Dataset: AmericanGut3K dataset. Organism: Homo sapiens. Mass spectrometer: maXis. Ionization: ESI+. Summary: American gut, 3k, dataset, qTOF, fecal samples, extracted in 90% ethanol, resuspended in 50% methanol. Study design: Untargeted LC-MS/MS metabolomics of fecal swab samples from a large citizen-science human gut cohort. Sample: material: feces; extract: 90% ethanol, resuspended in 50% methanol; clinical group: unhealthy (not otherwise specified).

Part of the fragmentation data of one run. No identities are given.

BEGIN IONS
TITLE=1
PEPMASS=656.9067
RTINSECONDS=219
87.0426 302
89.0587 999
133.0847 789
134.0878 160
144.0753 146
145.8469 83
175.0940 87
177.1095 420
178.1127 107
210.1127 170
221.1362 328
254.1522 146
265.1566 103
279.1414 94
317.7029 92
370.2272 83
486.9876 105
639.3771 92
653.3774 83
653.8804 181
655.3550 715
656.9136 413
END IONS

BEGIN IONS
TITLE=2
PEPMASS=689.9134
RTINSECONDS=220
89.0573 279
133.0841 357
144.0762 144
166.0786 64
177.1137 158
188.0982 79
221.1332 64
232.1258 61
243.1529 80
254.1418 89
298.1707 59
613.3478 56
678.9206 122
679.4315 216
679.9389 116
681.3967 160
681.8889 83
682.3970 62
687.4408 396
687.9324 265
688.3588 71
689.9104 999
END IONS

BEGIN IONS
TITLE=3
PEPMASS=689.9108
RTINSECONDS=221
89.0575 772
124.0828 146
133.0842 942
166.0891 348
177.1102 608
195.0879 178
198.8953 210
199.0959 146
199.1326 149
221.1400 252
239.1456 156
339.7204 256
383.7372 146
571.8354 156
678.9094 313
681.3981 448
682.4073 149
683.4543 149
687.4335 910
687.9343 291
688.3536 245
689.9144 999
END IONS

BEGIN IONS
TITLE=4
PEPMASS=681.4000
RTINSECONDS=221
87.0423 157
89.0572 579
117.0900 152
124.0792 113
133.0850 999
134.0889 116
177.1132 199
178.1133 212
210.1217 144
221.1414 334
243.1528 155
274.1571 110
283.1737 119
295.6898 155
321.1833 113
427.7848 116
429.7303 113
573.3408 132
657.4120 113
677.3536 132
677.8648 373
678.9151 306
END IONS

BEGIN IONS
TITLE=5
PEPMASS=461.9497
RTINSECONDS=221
80.0541 144
87.0423 136
89.0578 746
102.0662 315
111.0655 77
117.0924 53
124.0807 458
125.0880 95
131.9910 63
133.0845 999
144.0710 93
146.0938 180
155.0983 384
164.1047 167
166.0847 78
168.1057 133
175.0962 76
177.1104 440
188.1034 75
199.1209 119
215.1367 77
221.1392 157
END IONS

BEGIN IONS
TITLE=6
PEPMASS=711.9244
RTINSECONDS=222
87.0418 118
89.0581 534
117.0884 156
124.0763 95
133.0852 488
135.0943 108
166.0766 95
168.1105 97
177.1128 346
198.1285 97
282.1651 108
364.7068 104
654.2756 93
700.9356 190
701.4378 163
701.9455 104
703.4143 208
703.9202 194
704.4355 102
709.4471 560
709.9517 542
711.9257 999
END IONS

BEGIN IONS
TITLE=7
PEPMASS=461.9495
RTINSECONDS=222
87.0422 158
89.0580 999
102.0657 267
117.0908 128
120.0786 71
124.0780 239
131.0660 60
133.0843 752
146.0939 127
155.0985 472
168.1090 121
175.0945 61
177.1113 532
178.1132 121
188.1053 75
221.1353 124
265.1623 56
266.1898 75
309.1885 66
415.2384 74
415.2686 61
459.2507 63
END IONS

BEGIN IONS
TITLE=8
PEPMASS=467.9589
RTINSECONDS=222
80.0535 351
87.0422 101
89.0582 999
102.0688 204
124.0835 94
133.0832 469
144.0749 94
146.0904 114
147.0634 96
155.1002 99
166.0864 161
168.1041 113
177.1100 360
188.1021 101
210.1137 155
215.1255 723
221.1344 92
265.1537 91
347.2032 165
435.2553 172
436.2557 96
453.2650 114
END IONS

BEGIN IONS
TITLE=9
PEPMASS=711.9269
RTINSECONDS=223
87.0435 177
89.0576 525
113.0586 140
124.0780 174
131.0684 208
133.0845 999
144.0753 308
166.0846 151
177.1100 300
188.1040 128
221.1355 166
243.1486 151
265.1635 214
283.1812 137
309.1880 134
700.9461 214
703.4061 223
703.9185 154
704.4178 123
709.4355 608
709.9665 168
711.9197 765
END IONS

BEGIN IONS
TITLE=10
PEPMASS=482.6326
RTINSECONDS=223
80.0529 229
87.0425 209
89.0581 909
102.0667 397
124.0796 249
133.0847 999
134.0911 83
144.0746 199
146.0914 91
155.0964 330
164.1055 82
166.0901 409
177.1109 685
188.1019 219
199.1228 212
210.1146 289
221.1377 336
232.1299 150
243.1501 135
283.1739 145
309.1913 93
371.2231 77
END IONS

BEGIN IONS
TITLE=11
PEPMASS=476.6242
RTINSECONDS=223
80.0522 198
87.0422 160
89.0587 494
90.0642 44
102.0661 255
124.0772 232
131.0675 52
133.0595 48
133.0848 999
144.0764 123
146.0927 98
155.0963 198
168.1089 67
175.0860 54
177.1103 343
199.1232 129
221.1382 266
265.1633 85
327.2010 54
353.2227 46
437.2358 43
460.3026 40
END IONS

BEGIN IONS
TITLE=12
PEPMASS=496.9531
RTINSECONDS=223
89.0581 999
124.0786 180
131.0661 157
133.0819 727
144.0762 860
166.0893 706
177.1100 639
188.1008 390
207.0470 136
210.1145 171
215.1214 195
221.1187 236
232.1261 174
233.0723 189
234.1221 160
243.1511 219
252.1548 148
287.1712 142
354.2158 142
393.2084 160
491.2744 157
494.2660 139
END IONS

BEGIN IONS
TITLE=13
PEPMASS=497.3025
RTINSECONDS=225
87.0427 152
89.0594 842
102.0666 275
124.0784 269
133.0849 999
144.0771 226
147.0374 109
151.0685 127
155.0984 261
166.0894 225
177.1101 633
188.0983 161
190.1209 173
210.1177 168
215.1272 727
216.1304 269
221.1383 271
232.1311 116
243.1525 261
254.1443 184
309.1885 141
479.2833 332
END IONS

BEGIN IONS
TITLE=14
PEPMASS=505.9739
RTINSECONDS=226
80.0537 149
87.0405 90
89.0584 699
90.0612 77
102.0664 286
111.0708 83
117.0884 57
124.0795 219
131.0692 55
133.0844 999
146.0919 128
155.0977 266
166.0894 187
168.1047 79
175.0917 56
177.1101 324
178.1148 50
188.1027 97
190.1186 66
199.1263 113
221.1371 170
232.1288 50
END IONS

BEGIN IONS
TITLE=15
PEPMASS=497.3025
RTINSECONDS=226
80.0539 170
89.0580 897
102.0672 445
124.0817 231
133.0835 999
144.0742 117
146.0896 246
155.0950 144
177.1126 568
178.1165 135
188.1035 226
195.7734 161
199.1225 401
215.1285 460
216.1317 129
221.1367 334
222.1487 138
241.1327 126
265.1349 120
347.2100 141
479.2885 226
480.2821 126
END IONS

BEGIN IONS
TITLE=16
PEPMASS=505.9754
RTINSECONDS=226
80.0531 255
89.0585 999
102.0659 248
103.0366 104
117.0901 52
124.0806 259
131.0697 75
133.0848 844
144.0743 55
146.0922 141
155.0977 335
168.1052 140
175.0946 62
177.1111 603
178.1147 55
190.1190 52
199.1254 144
210.1142 80
221.1409 190
243.1515 146
265.1604 70
309.1858 90
END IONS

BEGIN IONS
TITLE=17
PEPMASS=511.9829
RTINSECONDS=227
80.0534 85
87.0422 131
89.0584 999
90.0600 145
102.0632 116
124.0750 131
133.0849 878
144.0771 210
155.0954 254
166.0889 404
168.1042 100
177.1122 409
210.1146 274
215.1283 637
221.1382 105
232.1267 176
235.1140 95
243.1522 86
254.1438 202
269.1151 91
276.1543 100
479.2904 174
END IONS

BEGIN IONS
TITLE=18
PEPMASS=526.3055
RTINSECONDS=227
89.0584 808
102.0668 218
124.0799 101
133.0834 999
144.0775 240
146.0925 137
155.0968 232
166.0899 356
177.1105 285
185.1127 93
188.0989 139
199.1254 250
210.1140 190
215.1252 280
221.1357 269
232.1325 191
243.1383 89
254.1446 98
265.1671 156
320.1861 185
520.9717 98
521.2943 89
END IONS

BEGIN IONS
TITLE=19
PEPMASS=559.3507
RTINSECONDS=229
89.0577 131
124.0797 51
125.0932 48
133.0837 247
144.0792 65
188.0984 47
197.1174 52
215.0887 56
215.1273 999
216.1326 162
221.1321 57
259.1563 94
303.1810 124
369.1846 40
523.3160 168
524.3102 89
541.3206 252
542.3329 45
543.3400 39
557.3115 395
557.6394 262
559.3502 202
END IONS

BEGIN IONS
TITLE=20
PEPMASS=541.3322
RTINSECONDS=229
80.0526 216
89.0585 999
103.0390 160
113.0582 116
124.0788 245
133.0854 830
144.0819 160
146.0945 135
155.0956 135
166.0939 213
168.1062 127
177.1122 541
188.1028 169
199.1238 184
210.1133 165
215.1256 539
221.1374 194
232.1234 116
243.1528 160
265.1342 123
303.1785 118
524.3132 137
END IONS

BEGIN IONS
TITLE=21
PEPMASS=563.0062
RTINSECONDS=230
80.0517 100
87.0416 111
89.0582 814
102.0673 289
124.0778 232
133.0835 999
146.0908 117
155.0727 106
155.0980 127
166.0873 106
168.1040 244
177.1128 667
188.0985 128
199.1212 159
210.1149 244
221.1375 344
232.1301 100
276.1525 200
287.1747 149
351.1842 113
525.2866 108
555.6863 147
END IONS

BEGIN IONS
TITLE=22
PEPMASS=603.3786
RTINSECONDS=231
89.0589 117
133.0840 68
189.1135 33
197.1141 38
215.1272 999
216.1271 42
259.1534 191
260.1580 46
303.1817 131
304.1836 46
347.2028 51
567.3392 133
568.3366 60
585.3470 148
586.3534 69
603.3746 349
END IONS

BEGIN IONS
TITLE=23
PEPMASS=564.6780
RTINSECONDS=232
89.0578 779
102.0638 242
103.0368 88
124.0800 650
133.0847 999
134.0877 150
144.0706 124
146.0885 172
155.0977 356
163.0450 88
166.0893 104
175.0952 136
177.1091 713
199.1265 254
219.1213 117
221.1355 414
232.1220 112
243.1512 119
265.1602 80
525.9496 87
526.0007 83
557.3268 82
END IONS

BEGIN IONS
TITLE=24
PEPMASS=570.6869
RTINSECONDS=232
80.0530 207
89.0581 779
102.0663 142
124.0796 637
131.0679 142
133.0822 999
135.0980 184
144.0733 314
146.0904 246
169.0878 149
175.0878 136
177.1111 983
199.1268 213
203.1184 178
210.1163 223
219.1149 181
221.1373 559
232.1287 181
243.1533 469
271.1572 188
353.2193 236
478.2531 145
END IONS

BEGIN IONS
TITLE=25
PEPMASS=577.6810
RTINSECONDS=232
80.0527 143
87.0418 149
89.0578 686
102.0667 293
124.0777 243
131.0682 121
133.0852 999
146.0931 326
155.0979 344
166.0909 130
168.1062 86
175.0931 143
177.1108 766
178.1140 127
190.1148 86
199.1254 248
210.1127 105
221.1375 182
232.1381 119
243.1506 245
265.1624 117
525.5072 86
END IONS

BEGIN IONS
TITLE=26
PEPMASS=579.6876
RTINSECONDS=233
80.0541 258
87.0434 286
89.0578 634
102.0648 238
115.0724 113
117.0892 138
124.0795 249
131.0655 140
133.0840 999
146.0901 272
155.0942 227
161.1168 97
168.1070 211
175.0946 141
177.1115 829
199.1268 158
221.1375 276
232.1274 229
239.1507 104
243.1512 163
576.6464 233
577.2883 200
END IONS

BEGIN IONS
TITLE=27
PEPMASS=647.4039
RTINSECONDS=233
89.0586 47
133.0839 61
197.1135 64
215.1265 999
216.1299 86
241.1426 31
259.1544 154
303.1769 86
304.1826 31
347.2037 44
611.3585 78
629.3762 117
630.3692 35
647.3984 145
END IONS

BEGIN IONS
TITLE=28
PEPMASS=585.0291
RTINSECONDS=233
87.0424 381
89.0584 791
90.0602 110
102.0673 244
124.0787 327
133.0841 999
134.0900 150
146.0901 137
177.1129 605
188.0998 199
215.1254 358
221.1361 322
243.1509 101
254.1391 139
283.1497 103
298.1693 128
309.1885 103
329.9146 110
340.6507 105
485.2982 132
526.1511 123
579.3389 170
END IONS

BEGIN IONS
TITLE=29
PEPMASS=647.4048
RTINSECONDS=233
87.0436 31
89.0568 94
124.0846 31
133.0823 202
177.1027 36
215.1266 999
216.1300 134
259.1542 132
303.1768 182
304.1850 30
347.2047 87
611.3607 116
629.3712 160
647.4061 185
END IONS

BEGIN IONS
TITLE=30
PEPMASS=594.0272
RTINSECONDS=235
80.0512 126
89.0552 359
103.0368 112
111.0718 96
124.0786 432
133.0839 999
143.0674 88
154.0294 88
155.0967 252
168.1070 123
177.1079 279
199.0484 126
199.1237 192
222.1390 145
236.1443 107
243.1453 183
285.1258 85
346.9524 88
353.2098 118
513.0141 93
551.6432 137
591.3255 118
END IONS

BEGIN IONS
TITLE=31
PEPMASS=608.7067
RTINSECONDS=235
87.0456 385
89.0576 589
102.0688 160
124.0786 183
133.0851 987
155.0972 232
168.1062 209
177.1118 999
199.1280 199
207.7861 108
210.1128 152
221.1367 197
225.7831 122
243.1491 145
265.1584 96
280.1712 113
309.1860 162
328.1850 162
408.2157 101
475.2856 129
568.4557 106
605.9977 122
END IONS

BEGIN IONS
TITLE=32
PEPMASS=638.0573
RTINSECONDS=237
89.0573 211
90.0624 96
133.0835 999
177.0754 91
177.1110 549
178.1127 91
188.1026 91
210.1208 172
221.1321 286
243.1512 140
244.1023 96
254.1365 146
265.1659 232
307.1815 96
309.1865 195
314.8694 94
330.8744 94
349.9005 146
353.2386 91
366.2273 122
395.2341 109
635.4775 96
END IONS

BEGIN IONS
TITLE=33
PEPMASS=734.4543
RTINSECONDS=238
89.0575 102
97.0985 110
125.0232 53
131.0685 60
133.0849 134
134.0915 55
197.1161 59
215.1257 999
216.1280 218
241.1364 55
259.1512 102
303.1754 90
329.1942 82
347.2022 70
381.0403 55
390.9788 55
414.7572 75
494.1914 62
697.6315 55
699.4214 121
717.4378 126
734.4608 682
END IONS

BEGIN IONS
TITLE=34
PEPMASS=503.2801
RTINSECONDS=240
89.0554 88
95.0825 71
102.0675 86
103.0379 44
111.0801 43
115.0741 83
133.0822 278
144.0796 67
155.0956 67
156.0990 62
164.1008 51
177.1099 135
199.1279 53
221.1389 57
224.1250 41
265.0958 41
274.1833 52
298.1705 42
319.1795 44
415.8513 44
495.2748 43
503.2799 999
END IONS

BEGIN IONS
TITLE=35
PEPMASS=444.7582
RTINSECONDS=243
81.0372 319
97.1077 277
98.9760 311
117.0885 462
121.0730 562
125.0931 537
155.0427 252
165.0865 235
197.1141 252
209.1165 336
215.1284 999
237.0812 277
301.1494 336
313.0492 302
351.2083 336
383.7192 403
424.7696 495
425.2862 470
425.7682 537
427.2380 453
427.7519 546
443.1362 252
END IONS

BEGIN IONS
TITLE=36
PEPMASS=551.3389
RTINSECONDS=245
89.0555 102
115.0750 82
133.0885 75
141.0666 80
169.1043 92
177.1133 65
183.1164 70
188.1157 121
189.1825 298
199.1306 999
247.1650 73
293.1467 90
324.2061 75
349.1833 68
355.1455 75
391.1744 65
394.1399 73
469.0095 70
519.1462 80
548.3051 218
548.3624 65
549.3209 133
END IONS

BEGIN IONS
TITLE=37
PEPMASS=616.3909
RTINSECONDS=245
89.0584 276
144.0747 349
177.1099 448
229.1455 999
229.9177 194
230.9284 211
245.9319 487
246.9227 508
247.9363 542
250.9126 190
265.9445 220
269.9347 340
287.9477 405
289.9385 237
290.9231 267
309.9501 319
311.9458 306
317.1962 310
413.9674 301
415.9641 202
540.0082 465
558.0182 370
END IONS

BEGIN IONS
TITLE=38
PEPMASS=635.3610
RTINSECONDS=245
93.0541 52
102.9697 39
133.0863 52
135.1000 40
156.0780 42
161.1205 58
175.0918 43
192.8985 40
200.1313 48
214.1300 42
286.1348 48
293.1331 52
300.1935 48
322.6965 42
333.1496 42
603.7953 42
614.8767 70
626.5220 54
631.0432 57
631.4257 43
632.3557 54
635.3660 999
END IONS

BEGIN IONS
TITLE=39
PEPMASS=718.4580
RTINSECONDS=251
133.0855 197
175.0344 79
176.8871 68
199.0332 79
199.0995 71
199.1290 999
200.1362 194
277.0921 73
278.8771 82
279.1698 112
371.2324 112
416.2625 68
466.1495 65
477.1579 73
564.3539 115
571.3249 73
623.3835 71
644.0137 123
650.8654 65
674.9201 103
700.4091 91
718.4630 905
END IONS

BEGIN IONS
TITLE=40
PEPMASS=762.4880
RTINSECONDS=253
89.0425 81
95.0832 114
100.9468 68
121.0996 71
133.0864 236
137.0935 73
177.1076 125
191.1796 103
197.1510 81
199.1317 999
200.1348 111
220.1221 92
243.1455 87
285.1791 76
331.2110 84
347.1895 109
351.1575 71
486.1947 73
525.0811 92
672.3340 92
727.4496 76
762.4869 312
END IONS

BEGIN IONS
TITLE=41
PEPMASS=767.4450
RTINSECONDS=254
83.0504 76
117.0882 61
199.1322 95
200.1383 191
201.1414 117
215.1413 59
221.1387 56
254.1416 61
273.8921 59
331.1820 61
424.0395 61
517.9451 56
574.6888 95
588.0853 59
608.8046 65
672.2664 63
687.4302 65
763.4081 78
763.5081 95
765.4303 85
765.5110 76
767.4406 999
END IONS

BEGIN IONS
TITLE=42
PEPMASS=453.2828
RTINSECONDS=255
180.0190 132
185.1187 44
189.1630 45
193.1143 50
214.9675 44
237.1626 55
243.1573 42
254.1423 45
259.0762 52
301.1596 56
307.8202 49
317.0225 44
351.0189 58
351.2462 60
368.0914 42
380.8566 44
393.1579 39
393.2593 56
434.2429 67
435.3104 50
451.2645 77
453.2817 999
END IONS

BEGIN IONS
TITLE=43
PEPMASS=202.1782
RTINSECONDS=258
108.0460 83
160.0793 81
174.1346 53
174.1532 58
174.1859 469
174.8966 78
184.1725 139
196.8659 71
202.1784 999
END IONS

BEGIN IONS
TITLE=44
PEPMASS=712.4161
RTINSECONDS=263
115.9639 130
133.0797 137
176.9629 89
193.0510 89
205.1190 106
233.9080 103
237.0707 110
251.0961 113
307.1569 89
314.9288 124
373.2436 89
383.1870 106
398.2773 96
400.2447 110
438.9626 89
460.6873 120
507.2722 117
544.1367 106
550.2001 96
576.2606 110
697.9120 120
712.4135 999
END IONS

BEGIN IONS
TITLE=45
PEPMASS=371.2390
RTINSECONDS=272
83.0844 89
120.9754 100
149.1300 86
177.1216 168
185.1756 80
219.1091 80
221.1456 83
226.1521 77
234.9346 95
237.1436 145
252.9291 103
281.6931 89
309.2001 86
330.2003 83
332.9274 106
337.2590 80
338.7336 98
338.7532 103
339.0092 103
366.2822 106
369.2086 142
371.2389 999
END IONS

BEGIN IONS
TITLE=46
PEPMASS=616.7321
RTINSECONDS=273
133.0829 519
204.9706 420
212.9154 455
227.9253 490
243.9428 485
245.9355 999
246.9164 406
247.9353 618
248.9155 445
267.9346 574
274.9293 574
287.9487 391
289.9408 623
290.9273 608
308.9394 420
309.9486 465
331.9560 475
391.9699 326
393.9656 440
413.9724 806
477.9857 475
540.0040 920
END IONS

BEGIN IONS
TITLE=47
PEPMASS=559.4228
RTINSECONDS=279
117.0897 999
133.0885 210
169.1174 204
175.1314 764
188.0851 204
194.9633 216
230.1159 261
233.1790 305
291.2141 153
309.1353 153
311.2183 159
319.1498 178
331.1539 216
349.2659 293
355.0375 153
362.1595 312
389.2472 165
483.3508 248
520.4843 153
528.0880 178
541.3883 515
542.3734 165
END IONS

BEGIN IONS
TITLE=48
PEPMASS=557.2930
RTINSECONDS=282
87.0429 132
89.0586 129
102.0662 73
109.1018 68
117.0915 148
123.1161 84
131.0690 70
133.0874 107
146.0913 70
175.1326 98
199.1474 98
241.1773 86
245.0431 77
261.9396 73
271.0411 73
273.2081 75
348.1891 59
349.2692 73
521.3374 84
555.1752 70
555.2321 77
557.2945 999
END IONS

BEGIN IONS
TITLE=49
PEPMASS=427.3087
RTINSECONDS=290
171.1364 999
172.1404 168
409.2781 156
410.2866 46
END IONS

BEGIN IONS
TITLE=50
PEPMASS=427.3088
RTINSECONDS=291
171.1367 999
172.1402 115
409.2788 114
410.2827 47
END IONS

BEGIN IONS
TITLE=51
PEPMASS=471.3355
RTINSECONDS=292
89.0591 38
133.0841 39
171.1366 999
172.1400 95
453.3048 158
454.3119 45
471.3339 31
END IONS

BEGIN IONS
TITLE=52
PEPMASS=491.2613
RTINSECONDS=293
84.9580 45
102.0432 39
124.0782 49
125.1315 64
160.0500 43
170.0380 49
171.1328 71
217.1017 84
243.0842 58
245.1376 49
245.1961 52
248.0017 77
279.0119 41
373.2017 75
395.2413 51
396.2477 56
415.1974 77
431.1308 43
431.2808 67
433.2182 41
489.2725 427
491.2632 999
END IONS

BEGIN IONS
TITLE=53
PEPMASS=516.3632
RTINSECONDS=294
89.0579 40
133.0840 46
171.1364 999
172.1398 120
497.3322 196
498.3357 61
514.3574 232
END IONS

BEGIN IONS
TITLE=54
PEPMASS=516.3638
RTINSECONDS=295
89.0580 34
133.0845 37
171.1367 999
172.1397 115
497.3328 249
498.3338 70
514.3578 313
END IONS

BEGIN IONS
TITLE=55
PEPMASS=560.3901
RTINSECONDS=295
89.0581 45
133.0841 60
171.1366 999
172.1399 98
541.3571 166
542.3613 44
558.3847 349
END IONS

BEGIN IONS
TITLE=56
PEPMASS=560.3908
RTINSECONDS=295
89.0585 51
133.0848 50
171.1368 999
172.1397 110
541.3574 245
542.3625 64
558.3841 539
END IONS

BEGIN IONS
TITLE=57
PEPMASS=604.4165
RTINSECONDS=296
89.0583 65
133.0848 57
171.1366 999
172.1405 115
585.3862 142
586.3870 42
602.4110 458
END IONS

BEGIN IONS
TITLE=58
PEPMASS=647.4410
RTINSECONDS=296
89.0582 80
133.0848 64
171.1368 999
172.1402 96
629.4086 166
630.4156 34
647.4405 264
END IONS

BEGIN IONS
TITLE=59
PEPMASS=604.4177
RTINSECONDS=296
89.0586 66
133.0844 64
171.1367 999
172.1406 133
585.3853 150
586.3882 46
602.4103 472
604.4164 33
END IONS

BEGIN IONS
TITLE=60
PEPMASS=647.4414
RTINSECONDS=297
89.0585 54
133.0844 70
171.1366 999
172.1402 105
177.1107 36
629.4102 165
630.4135 49
647.4406 272
END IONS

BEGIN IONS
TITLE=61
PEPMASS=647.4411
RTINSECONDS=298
89.0582 81
133.0839 67
171.1364 999
172.1396 138
177.1088 34
629.4094 102
630.4147 40
647.4418 169
END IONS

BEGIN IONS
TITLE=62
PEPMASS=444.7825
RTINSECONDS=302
89.0571 54
106.0859 31
107.0708 37
127.1059 34
133.0818 31
161.1233 31
166.0901 57
168.7998 34
171.1363 999
172.1415 135
174.0714 33
177.1078 64
221.1402 37
295.1602 38
315.2481 32
359.0694 36
362.2264 61
414.7592 32
END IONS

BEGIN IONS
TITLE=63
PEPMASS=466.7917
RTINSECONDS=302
89.0599 136
111.0854 64
127.1116 81
128.1125 45
133.0836 173
144.0744 83
155.0980 56
171.1353 999
172.1399 60
174.0725 52
177.1207 54
217.1979 44
221.1394 79
230.1303 42
273.2503 41
298.1638 45
301.0425 44
347.1901 67
366.2637 45
391.1509 73
407.2029 148
460.4568 44
END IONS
